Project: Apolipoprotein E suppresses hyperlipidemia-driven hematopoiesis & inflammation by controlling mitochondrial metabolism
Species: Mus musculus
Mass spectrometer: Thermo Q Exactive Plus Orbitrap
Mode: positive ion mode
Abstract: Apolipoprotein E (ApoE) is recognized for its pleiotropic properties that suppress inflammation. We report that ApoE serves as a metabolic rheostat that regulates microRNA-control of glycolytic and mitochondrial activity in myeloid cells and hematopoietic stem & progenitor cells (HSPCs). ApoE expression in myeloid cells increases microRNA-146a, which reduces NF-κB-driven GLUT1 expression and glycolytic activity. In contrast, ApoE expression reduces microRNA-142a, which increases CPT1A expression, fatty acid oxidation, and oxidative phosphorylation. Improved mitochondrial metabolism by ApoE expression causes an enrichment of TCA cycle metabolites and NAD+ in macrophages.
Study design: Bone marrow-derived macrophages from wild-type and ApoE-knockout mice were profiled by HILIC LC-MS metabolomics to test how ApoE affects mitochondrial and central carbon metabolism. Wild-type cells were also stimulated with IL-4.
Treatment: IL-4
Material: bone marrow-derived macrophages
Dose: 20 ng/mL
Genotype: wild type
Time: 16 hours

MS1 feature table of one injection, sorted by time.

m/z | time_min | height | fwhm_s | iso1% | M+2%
334.0120 | 11.36 | 9.3e5 | 8 | - | -
623.0000 | 11.36 | 7.5e5 | 7 | - | -
241.0173 | 11.36 | 6.6e5 | 8 | - | -
297.9676 | 11.36 | 5.6e5 | 13 | - | -
377.9759 | 11.36 | 5.4e5 | 8 | - | -
239.9830 | 11.36 | 5.4e5 | 15 | - | -
347.0436 | 11.36 | 4.5e5 | 7 | - | -
339.9522 | 11.36 | 3.5e5 | 13 | - | -
275.9857 | 11.36 | 3.3e5 | 12 | - | -
369.0254 | 11.36 | 3.2e5 | 8 | - | -
421.9553 | 11.36 | 2.9e5 | 12 | - | -
391.0074 | 11.36 | 2.5e5 | 5 | - | -
321.9859 | 11.36 | 2.4e5 | 15 | - | -
379.9702 | 11.36 | 2.3e5 | 13 | - | -
461.9736 | 11.36 | 2.2e5 | 12 | - | -
717.9972 | 11.36 | 2.1e5 | 7 | - | -
800.0012 | 11.36 | 1.9e5 | 5 | - | -
447.9788 | 11.36 | 1.8e5 | 12 | - | -
341.9491 | 11.36 | 1.5e5 | 13 | - | -
529.9826 | 11.36 | 1.4e5 | 13 | - | -
261.9913 | 11.36 | 1.4e5 | 17 | - | -
554.9762 | 11.36 | 1.3e5 | 10 | - | -
193.9826 | 11.39 | 1.7e6 | 12 | - | -
532.0115 | 11.39 | 9.5e5 | 8 | - | -
510.0294 | 11.39 | 8.9e5 | 8 | 13 | -
553.9929 | 11.39 | 8.6e5 | 8 | - | -
156.0768 | 11.39 | 7.7e5 | 37 | - | -
215.9646 | 11.39 | 7.1e5 | 13 | - | -
88.0393 | 11.39 | 5.7e5 | 8 | - | -
200.0407 | 11.39 | 4.0e5 | 10 | - | -
219.0974 | 11.39 | 3.8e5 | 8 | - | -
116.0342 | 11.39 | 3.5e5 | 8 | - | -
178.0169 | 11.39 | 3.0e5 | 10 | - | -
237.9642 | 11.39 | 2.4e5 | 10 | - | -
370.9837 | 11.39 | 2.4e5 | 7 | - | -
63.9969 | 11.39 | 2.4e5 | 13 | - | -
74.0237 | 11.39 | 2.2e5 | 10 | - | -
194.9665 | 11.39 | 1.9e5 | 8 | - | -
511.0131 | 11.39 | 1.9e5 | 7 | - | -
259.9464 | 11.39 | 1.9e5 | 17 | - | -
